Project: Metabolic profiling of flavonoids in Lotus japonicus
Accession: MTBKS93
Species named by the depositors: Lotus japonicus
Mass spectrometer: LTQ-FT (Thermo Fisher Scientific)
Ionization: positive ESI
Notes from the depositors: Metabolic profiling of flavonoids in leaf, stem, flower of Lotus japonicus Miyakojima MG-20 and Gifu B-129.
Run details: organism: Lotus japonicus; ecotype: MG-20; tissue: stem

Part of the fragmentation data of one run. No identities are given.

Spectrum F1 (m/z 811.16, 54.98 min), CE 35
666.12 10
666.85 11
680.28 67
681.23 11
722.84 18
727.88 6
736.57 100
737.18 75
787.99 14
788.72 15
793.25 9
794.13 5

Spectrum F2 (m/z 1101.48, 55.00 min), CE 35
485.31 13
486.27 9
607.32 9
632.34 4
647.32 21
648.31 4
665.31 100
666.31 12
834.34 6
891.41 4
892.37 13
1043.35 36
1083.51 24
1084.54 7

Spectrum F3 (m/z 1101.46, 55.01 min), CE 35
339.23 5
485.28 10
486.31 9
536.34 5
607.34 10
647.33 18
648.37 5
665.31 100
666.28 24
892.44 15
1043.38 30
1044.44 8
1083.57 22
1084.63 12

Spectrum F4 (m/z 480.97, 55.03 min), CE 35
437.96 6
438.94 13
439.98 100
441.01 18
457.57 14

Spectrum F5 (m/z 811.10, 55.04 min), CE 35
438.10 5
666.10 6
679.80 23
680.51 25
722.34 7
723.05 9
728.04 4
736.63 100
737.53 23
788.07 17
789.29 4
793.19 6
801.79 6

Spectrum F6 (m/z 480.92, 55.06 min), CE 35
437.97 15
438.99 13
439.98 100
441.02 17
457.59 15

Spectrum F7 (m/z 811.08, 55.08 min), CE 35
437.97 9
665.72 5
666.50 8
679.78 26
680.40 20
681.06 11
722.63 13
736.57 100
737.53 19
788.06 18
793.27 11

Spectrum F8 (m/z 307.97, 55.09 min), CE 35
175.09 12
180.16 5
202.05 34
203.08 4
208.05 8
209.08 7
244.02 87
245.02 27
265.88 66
266.93 18
280.05 100
281.13 14

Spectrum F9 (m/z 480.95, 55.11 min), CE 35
438.09 56
439.08 10
440.03 100
441.00 12
455.57 8
456.90 5
457.68 10

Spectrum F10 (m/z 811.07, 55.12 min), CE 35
438.02 12
666.07 16
680.10 73
681.03 17
722.64 19
727.79 7
736.32 98
737.05 100
738.02 8
788.13 27
789.14 6
792.74 5
793.66 12
801.83 9

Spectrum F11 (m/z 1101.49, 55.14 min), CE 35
339.21 4
485.35 12
486.29 9
607.34 10
632.34 4
647.37 21
665.34 100
666.35 10
834.36 5
891.41 5
892.37 13
1043.36 34
1083.55 24
1084.55 8

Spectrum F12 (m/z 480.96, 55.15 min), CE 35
438.29 97
439.39 24
440.12 100
455.63 12
457.36 20

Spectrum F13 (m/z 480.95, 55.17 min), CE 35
437.97 26
439.16 16
440.03 100
440.99 15
457.54 15

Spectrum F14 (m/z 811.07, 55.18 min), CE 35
437.95 10
665.83 10
666.57 6
679.78 25
680.51 33
722.52 16
723.59 8
727.68 6
736.57 100
737.51 21
788.12 25
788.95 7
793.23 7
801.79 8

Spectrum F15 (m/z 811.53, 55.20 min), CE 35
437.94 6
666.10 9
679.79 22
680.54 25
722.65 12
736.63 100
737.59 17
787.83 10
788.50 10
793.49 8
801.78 12

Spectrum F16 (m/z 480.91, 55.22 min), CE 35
438.09 63
439.30 18
440.06 100
440.95 17
455.64 9
457.61 15

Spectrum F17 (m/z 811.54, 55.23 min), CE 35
666.12 6
666.88 7
680.08 28
680.83 28
722.56 6
723.18 6
727.92 4
736.38 16
736.98 100
787.97 9
788.70 10
793.70 7

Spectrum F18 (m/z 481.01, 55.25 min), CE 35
439.22 21
439.99 100
441.00 16
457.60 16

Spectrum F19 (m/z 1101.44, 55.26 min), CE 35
339.23 6
485.41 12
486.31 8
504.35 5
607.29 10
647.31 21
665.32 100
666.28 8
834.41 4
891.39 5
892.35 14
1043.37 37
1083.57 24
1084.57 6

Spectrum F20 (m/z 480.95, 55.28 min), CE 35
438.95 13
439.97 100
440.99 16
456.85 6
457.58 13

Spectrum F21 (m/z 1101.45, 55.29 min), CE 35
339.18 5
485.36 15
486.31 11
607.38 10
647.27 25
648.38 8
665.26 100
666.35 34
891.53 9
892.32 15
1043.39 44
1044.57 14
1083.62 18
1084.75 12

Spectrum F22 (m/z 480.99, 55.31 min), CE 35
439.17 17
440.02 100
441.03 17
456.62 5
457.49 16

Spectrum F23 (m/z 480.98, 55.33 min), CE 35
438.29 96
439.33 23
440.14 100
455.62 12
457.37 21

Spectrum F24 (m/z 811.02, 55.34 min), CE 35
438.07 10
665.98 11
680.06 43
680.94 15
722.64 11
736.56 100
737.45 27
788.16 16
789.16 5
793.01 7

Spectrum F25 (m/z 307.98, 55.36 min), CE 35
175.11 9
179.97 4
201.92 31
208.07 8
209.08 10
244.05 90
245.15 26
265.93 65
266.97 14
280.01 100
281.10 11

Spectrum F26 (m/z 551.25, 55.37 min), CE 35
185.21 7
210.21 17
211.14 7
243.13 6
324.28 100
325.27 16
390.04 14
437.58 6
438.22 21
438.84 7
485.52 5
495.06 34
500.00 10
542.57 7

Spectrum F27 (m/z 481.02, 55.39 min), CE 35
439.15 16
440.01 100
440.99 13
457.36 19

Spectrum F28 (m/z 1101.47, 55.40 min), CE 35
339.22 5
485.34 12
486.30 10
607.34 9
647.38 21
648.43 4
665.28 100
666.30 10
834.35 4
891.32 4
892.36 14
1043.37 35
1083.51 24
1084.56 8

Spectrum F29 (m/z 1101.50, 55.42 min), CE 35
339.21 5
485.30 12
486.23 10
607.27 8
647.29 20
648.33 6
665.28 100
666.36 20
891.37 5
892.39 15
1043.37 37
1044.34 6
1083.52 22
1084.66 10

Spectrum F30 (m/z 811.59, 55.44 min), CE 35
437.99 9
666.07 14
679.88 40
680.57 36
681.60 6
722.65 14
723.56 5
736.39 96
737.11 100
788.08 31
789.04 9
793.54 10
801.33 5
802.00 17
